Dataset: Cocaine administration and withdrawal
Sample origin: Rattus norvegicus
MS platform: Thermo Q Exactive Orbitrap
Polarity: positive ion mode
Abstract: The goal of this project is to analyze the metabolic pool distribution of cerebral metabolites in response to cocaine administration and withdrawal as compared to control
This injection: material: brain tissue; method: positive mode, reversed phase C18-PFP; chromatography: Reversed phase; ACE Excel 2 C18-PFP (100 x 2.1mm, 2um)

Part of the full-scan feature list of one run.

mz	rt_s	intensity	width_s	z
216.1	142	5.8e4	12	-
213.9	143	3.3e4	2	-
144.3	143	6.4e4	5	-
231.1	143	3.7e4	4	-
146.2	143	1.4e5	3	-
440.8	143	9.2e4	1	-
199.1	143	9.0e4	12	-
653.8	144	4.6e4	2	-
292.3	144	4.5e4	2	-
552.9	144	3.5e4	3	-
241.2	144	5.3e4	5	-
248.1	144	4.4e4	3	-
631.3	144	3.4e4	3	-
611.0	145	6.1e4	2	-
704.0	145	4.2e4	2	-
684.0	145	3.4e4	3	-
976.8	145	9.1e4	4	-
87.2	145	5.8e4	20	-
686.4	145	4.0e4	2	-
201.1	145	3.7e4	19	-
797.8	145	3.5e4	4	-
95.6	145	6.9e4	4	-
523.1	145	4.6e4	2	-
395.5	145	3.7e4	4	-
262.2	146	1.5e5	2	1
698.2	146	7.9e4	4	-
527.0	146	5.1e4	4	-
627.7	146	4.1e4	1	-
413.1	146	1.1e5	2	1
813.9	146	9.6e4	4	-
697.7	146	7.8e4	3	-
237.1	146	6.9e4	2	-
117.3	146	4.8e4	31	-
375.1	146	4.6e4	2	-
305.3	146	3.2e4	4	-
96.0	147	8.3e4	2	-
610.7	147	5.6e4	3	-
283.2	147	4.7e4	3	-
543.1	147	4.7e4	5	-
160.1	147	1.2e5	2	-
693.9	147	5.2e4	2	1
956.3	147	4.8e4	2	-
843.5	147	3.2e4	3	-
512.1	147	3.2e4	4	-
795.6	147	8.7e4	2	-
478.0	147	7.5e4	2	-
813.0	147	6.4e4	2	-
177.0	147	5.0e4	3	-
564.9	147	3.3e4	2	-
387.0	147	3.3e4	4	-
477.2	148	1.3e5	3	-
314.2	148	1.3e5	2	1
794.4	148	8.8e4	2	-
795.2	148	7.9e4	3	-
482.6	148	5.9e4	3	-
436.6	148	3.6e4	2	-
642.6	148	3.6e4	4	-
651.3	148	3.2e4	4	-
572.4	148	1.3e5	3	1
207.2	148	8.8e4	5	-
354.2	148	6.6e4	2	-
545.5	148	4.8e4	2	-
670.5	148	4.3e4	2	-
555.3	149	5.6e4	2	1
494.9	149	4.9e4	2	-
218.1	149	4.9e4	3	-
425.5	149	4.6e4	4	-
761.5	149	1.1e5	2	-
457.4	149	9.2e4	3	-
820.1	149	4.8e4	2	-
426.0	149	3.4e4	3	-
307.1	149	8.9e4	2	1
312.2	149	6.5e4	2	-
659.4	149	3.9e4	2	-
630.4	149	3.3e4	2	-
649.7	150	9.5e4	2	-
458.2	150	5.4e4	3	-
436.0	150	8.9e4	3	-
487.3	150	4.5e4	3	1
653.0	150	4.4e4	2	-
179.1	151	5.4e4	2	-
348.1	151	4.8e4	5	-
214.0	151	4.6e4	2	-
480.8	151	3.7e4	3	-
746.5	151	3.6e4	3	1
295.3	151	5.2e4	2	-
486.2	151	3.3e4	2	-
415.5	152	1.3e5	2	-
361.2	152	9.8e4	3	-
414.1	152	8.1e4	3	-
356.0	152	6.4e4	2	-
192.2	152	6.2e4	2	-
448.0	152	5.9e4	3	-
402.4	152	4.7e4	5	-
113.2	152	4.2e4	25	-
362.3	152	4.2e4	2	-
855.6	152	3.6e4	3	-
797.4	153	9.8e4	3	-
258.0	153	9.5e4	2	-
300.0	153	9.5e4	3	-
254.1	153	9.1e4	2	-
365.2	153	8.5e4	2	-
439.4	153	8.2e4	3	-
539.2	153	7.1e4	2	-
446.9	153	6.6e4	2	-
285.6	153	6.5e4	2	-
433.1	153	6.0e4	3	-
557.6	153	5.8e4	3	-
335.2	153	5.5e4	2	-
643.4	153	5.3e4	3	1
558.7	153	5.2e4	2	-
299.1	153	5.1e4	2	-
381.1	153	4.8e4	4	-
581.0	153	4.4e4	2	-
662.5	153	4.2e4	4	-
648.5	153	3.7e4	4	1
257.3	153	3.7e4	2	-
259.1	153	3.7e4	2	-
339.3	153	3.6e4	3	-
349.1	153	3.6e4	2	-
441.0	153	3.5e4	1	-
284.4	153	3.5e4	3	-
334.2	153	3.4e4	3	-
654.6	153	3.3e4	4	-
151.2	153	1.5e5	6	-
167.2	153	1.4e5	5	-
576.0	153	9.2e4	2	-
774.7	153	8.2e4	3	-
585.2	153	5.9e4	2	-
582.9	153	5.8e4	2	-
586.0	153	5.3e4	2	-
544.3	153	5.1e4	2	-
728.6	153	5.0e4	3	1
280.2	153	4.6e4	2	-
581.9	153	4.3e4	2	-
442.5	153	4.1e4	3	-
604.2	153	3.9e4	3	-
587.2	153	3.9e4	2	-
662.0	153	3.8e4	3	1
658.7	153	3.7e4	3	-
558.3	153	3.5e4	2	-
406.1	153	3.4e4	2	-
566.1	153	3.2e4	4	-
574.9	153	1.5e5	2	-
577.0	153	9.9e4	2	-
577.8	153	8.2e4	2	1
601.7	153	7.3e4	1	1
552.6	153	7.0e4	3	-
573.1	153	6.1e4	3	-
775.2	153	6.1e4	3	-
588.2	153	5.5e4	2	-
245.1	153	5.0e4	3	-
736.4	153	4.8e4	3	-
405.1	153	4.5e4	2	-
693.7	153	4.0e4	2	1
442.1	153	3.9e4	3	-
407.3	153	3.7e4	2	-
384.9	153	3.6e4	2	-
319.2	153	3.5e4	4	-
698.5	153	3.4e4	3	-
554.8	153	3.3e4	2	-
230.1	153	3.2e4	6	-
110.2	154	1.2e5	2	-
445.0	154	1.2e5	3	-
590.9	154	1.1e5	2	-
302.1	154	1.1e5	2	-
373.2	154	1.0e5	2	1
589.9	154	9.7e4	2	-
385.8	154	7.8e4	2	-
592.1	154	7.5e4	2	1
384.2	154	5.8e4	2	-
588.9	154	5.7e4	3	-
688.6	154	5.3e4	2	-
647.7	154	5.0e4	3	-
630.5	154	5.0e4	3	-
561.0	154	4.7e4	2	1
600.8	154	4.0e4	3	-
260.1	154	3.3e4	5	-
803.8	154	3.3e4	2	-
96.1	154	1.4e5	6	-
605.9	154	1.1e5	2	-
675.7	154	7.1e4	3	-
723.8	154	6.4e4	2	-
658.3	154	6.3e4	2	-
657.3	154	5.8e4	2	-
456.5	154	4.3e4	2	-
693.0	154	4.1e4	4	-
453.4	154	3.8e4	3	-
617.1	154	3.6e4	4	-
774.0	154	3.5e4	3	-
265.3	154	3.5e4	2	-
612.1	155	6.4e4	2	-
287.1	155	3.4e4	5	-
217.2	155	1.3e5	2	-
341.4	155	6.6e4	2	1
218.1	155	5.0e4	2	-
778.5	155	4.5e4	2	-
548.3	155	3.3e4	2	1
584.0	155	1.1e5	2	-
318.2	155	3.9e4	3	-
778.1	155	3.6e4	4	1
195.1	156	1.0e5	6	-
523.9	156	8.9e4	6	-
481.2	156	5.8e4	2	-
908.4	156	5.3e4	6	1
777.1	156	3.5e4	3	-
291.2	156	3.4e4	2	-
531.6	156	1.1e5	3	-
399.0	156	1.1e5	3	-
158.2	156	4.5e4	2	-
947.4	157	1.4e5	2	1
194.1	157	1.3e5	4	-
242.3	157	4.0e4	2	-
709.3	157	3.7e4	2	-
740.2	157	3.4e4	3	1
755.2	157	1.5e5	4	1
607.4	157	1.2e5	3	1
415.1	157	9.1e4	2	-
764.0	157	7.1e4	2	-
809.4	157	4.0e4	3	1
486.1	157	7.1e4	3	-
763.4	157	4.7e4	2	-
442.1	157	3.6e4	2	-
509.9	157	3.5e4	3	-
424.2	157	3.4e4	4	-
401.1	158	1.3e5	2	-
400.0	158	1.1e5	4	-
956.0	158	6.1e4	2	1
663.6	158	5.7e4	2	-
311.2	158	5.7e4	2	-
413.7	158	5.4e4	2	-
312.3	158	4.2e4	2	-
582.7	158	3.2e4	4	-
717.4	158	9.7e4	2	-
712.0	158	9.2e4	4	1
327.3	158	5.0e4	2	-
656.7	158	4.3e4	2	-
514.7	158	4.1e4	4	-
775.3	158	4.0e4	3	-
333.1	158	3.9e4	4	-
558.0	158	3.5e4	2	-
670.9	158	3.3e4	4	-
295.1	159	1.3e5	2	1
725.2	159	1.2e5	2	-
899.8	159	7.3e4	2	1
600.6	159	6.6e4	1	1
587.6	159	5.5e4	3	-
592.0	159	4.6e4	3	-
191.2	159	4.4e4	3	-
568.9	159	1.5e5	3	-
96.0	159	1.3e5	2	-
720.3	159	1.0e5	2	1
690.8	159	6.6e4	3	-
105.1	159	4.3e4	29	-
467.5	159	3.6e4	3	-
173.1	159	3.4e4	8	-
691.2	159	1.1e5	2	-
580.4	159	1.0e5	3	1
224.2	159	3.8e4	5	-
872.2	159	3.7e4	4	1
117.3	159	3.5e4	9	-
530.7	159	3.5e4	4	-
920.7	159	3.4e4	3	-
195.9	160	1.4e5	8	-
784.8	160	1.4e5	2	-
526.6	160	1.0e5	2	-
375.2	160	6.2e4	2	1
765.7	160	5.9e4	5	-
700.4	160	4.9e4	2	-
529.7	160	4.4e4	3	-
853.0	160	3.6e4	3	-
351.4	160	3.2e4	2	-
765.5	160	1.0e5	2	1
784.3	160	9.9e4	3	1
267.3	160	5.9e4	2	-
724.7	160	5.3e4	3	-
836.3	160	3.5e4	4	1
502.4	161	8.8e4	3	-
756.8	161	5.9e4	3	-
131.3	161	5.2e4	9	-
403.2	161	4.8e4	2	-
539.6	161	4.6e4	4	-
404.2	161	3.9e4	2	-
177.1	161	3.9e4	2	-
677.6	161	3.5e4	2	-
903.6	161	3.3e4	4	1
565.3	161	7.4e4	2	-
758.7	161	3.9e4	3	-
250.5	161	3.9e4	2	-
381.1	161	3.8e4	4	-
232.1	161	3.3e4	3	-
212.2	161	6.5e4	2	-
205.1	161	4.9e4	8	-
286.1	161	3.2e4	2	-
674.2	162	7.2e4	3	-
449.9	162	6.1e4	1	-
650.8	162	5.7e4	5	-
357.2	162	5.1e4	3	-
611.9	162	4.2e4	2	-
243.2	162	8.5e4	4	1
966.2	162	8.5e4	3	-
894.6	162	6.6e4	2	-
898.7	162	5.7e4	2	-
384.2	162	5.4e4	2	-
835.5	162	5.4e4	4	-
911.6	162	5.4e4	2	-
921.1	162	5.2e4	3	-
317.3	162	4.9e4	3	-
430.5	162	4.2e4	3	-
816.2	162	4.0e4	3	-
963.9	162	3.9e4	3	-
780.3	162	3.9e4	4	-
855.9	162	3.9e4	2	-
710.0	162	3.7e4	5	-
347.3	162	3.7e4	2	-
858.2	162	3.7e4	3	1
725.8	162	3.7e4	3	-
927.9	162	9.4e4	2	-
367.9	162	9.4e4	2	1
288.8	162	9.3e4	2	-
350.9	162	7.8e4	3	-
156.2	162	7.3e4	2	-
896.2	162	7.0e4	2	-
333.1	162	6.4e4	2	1
313.0	162	5.8e4	2	-
349.9	162	4.7e4	3	-
722.4	162	4.5e4	3	-
230.2	162	4.2e4	3	-
387.1	162	3.3e4	3	-
348.0	163	1.0e5	2	-
330.8	163	9.4e4	2	-
597.9	163	8.4e4	2	-
231.2	163	8.0e4	3	-
183.2	163	5.4e4	11	-
222.2	163	5.3e4	3	-
995.1	163	5.2e4	3	-
385.0	163	4.2e4	2	-
659.2	163	4.0e4	2	-
388.2	163	3.6e4	2	-
889.7	163	3.4e4	4	-
853.5	163	3.3e4	3	-
369.8	163	3.3e4	4	-
749.0	163	1.1e5	2	-
349.4	163	8.3e4	3	-
510.1	163	5.8e4	2	-
220.1	163	5.3e4	3	-
941.1	163	5.1e4	2	-
704.7	163	5.1e4	4	-
722.7	163	5.0e4	4	-
604.6	163	4.5e4	3	-
483.8	163	3.5e4	3	-
602.9	163	3.4e4	2	-
661.2	163	3.2e4	5	-
330.0	163	3.2e4	7	-
931.5	164	1.4e5	4	1
466.4	164	8.2e4	2	-
837.5	164	7.1e4	2	-
288.2	164	6.2e4	2	-
769.9	164	5.4e4	2	-
749.7	164	3.9e4	5	-
434.9	164	3.3e4	3	-
932.3	164	4.3e4	5	-
864.2	164	4.1e4	1	-
260.1	164	3.9e4	3	-
604.2	164	3.2e4	4	-
658.6	164	6.4e4	3	-
691.2	164	4.6e4	3	-
702.3	164	4.6e4	3	-
731.7	164	4.5e4	1	-
591.7	164	4.5e4	4	-
703.2	164	4.0e4	2	-
152.2	164	3.9e4	20	-
647.8	164	3.7e4	3	-
693.0	165	1.1e5	3	1
543.3	165	9.2e4	3	-
697.0	165	8.1e4	2	-
660.5	165	7.8e4	2	1
662.4	165	6.5e4	2	-
866.8	165	6.5e4	4	-
892.3	165	6.4e4	2	1
692.1	165	6.2e4	2	-
527.1	165	5.7e4	3	-
562.4	165	5.7e4	4	-
716.8	165	5.3e4	3	-
577.7	165	5.2e4	3	-
528.3	165	4.8e4	4	-
672.0	165	4.6e4	2	-
709.2	165	4.4e4	2	-
538.1	165	4.1e4	4	-
267.3	165	3.9e4	4	-
563.4	165	3.8e4	1	-
706.6	165	3.8e4	6	-
746.9	165	3.5e4	3	-
797.6	165	3.2e4	4	-
677.0	165	8.3e4	4	-
667.4	165	5.9e4	4	1
682.8	165	5.6e4	4	-
883.0	165	5.1e4	3	-
680.3	165	5.0e4	3	-
665.8	165	4.4e4	3	-
